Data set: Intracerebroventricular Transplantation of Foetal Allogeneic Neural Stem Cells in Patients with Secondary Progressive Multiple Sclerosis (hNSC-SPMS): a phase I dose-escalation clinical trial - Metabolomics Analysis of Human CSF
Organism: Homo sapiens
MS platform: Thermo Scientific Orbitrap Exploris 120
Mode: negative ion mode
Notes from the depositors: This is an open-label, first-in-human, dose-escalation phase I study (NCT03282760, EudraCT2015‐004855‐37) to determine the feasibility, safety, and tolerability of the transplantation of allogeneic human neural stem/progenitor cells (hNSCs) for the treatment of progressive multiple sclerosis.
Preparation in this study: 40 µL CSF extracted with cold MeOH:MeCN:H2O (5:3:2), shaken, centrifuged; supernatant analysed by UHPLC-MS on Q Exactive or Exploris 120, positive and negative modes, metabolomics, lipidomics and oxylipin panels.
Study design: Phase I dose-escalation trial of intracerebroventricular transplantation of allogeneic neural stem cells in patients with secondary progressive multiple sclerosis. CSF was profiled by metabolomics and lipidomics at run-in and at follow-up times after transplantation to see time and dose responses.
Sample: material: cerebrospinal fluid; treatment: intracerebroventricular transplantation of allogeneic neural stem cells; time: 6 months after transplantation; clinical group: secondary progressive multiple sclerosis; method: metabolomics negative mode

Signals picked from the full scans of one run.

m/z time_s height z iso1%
285.1708 122 2.8e5 - -
167.0202 122 2.6e5 - -
303.0570 122 2.6e5 - -
182.9549 122 2.5e5 - -
455.2679 122 2.0e5 - -
136.9669 122 1.8e5 - -
138.8602 122 1.4e5 - -
744.1397 122 1.0e5 - -
473.2827 122 1.1e6 - -
270.2075 122 7.8e5 - -
277.1446 122 5.4e5 - -
195.1026 122 2.6e5 - -
171.1391 122 1.3e5 - -
158.9103 122 1.1e5 - -
454.0512 122 1.1e5 - -
391.0558 122 1.1e5 - -
261.9846 122 8.9e4 - -
417.2106 123 8.9e5 1 30
374.0440 123 6.6e5 1 9
375.0418 123 4.4e5 1 25
429.1801 123 3.9e5 1 18
158.0612 123 3.4e5 - -
427.0325 123 3.4e5 1 27
227.7936 123 2.1e5 - -
871.6908 123 2.0e5 - -
433.0121 123 1.5e5 - -
227.1288 123 1.1e5 - -
804.1969 123 8.5e4 1 59
669.1747 123 8.1e4 - -
136.8632 123 6.2e5 - -
270.0785 123 3.8e5 - -
353.2155 123 3.2e5 - -
191.0714 123 1.2e5 - -
427.1820 123 7.2e4 - -
917.9811 123 7.0e4 - -
425.2579 123 1.1e6 - -
163.0765 123 1.0e6 1 12
275.1140 123 9.7e5 - -
92.9280 123 1.6e5 - -
243.1602 123 1.5e5 - -
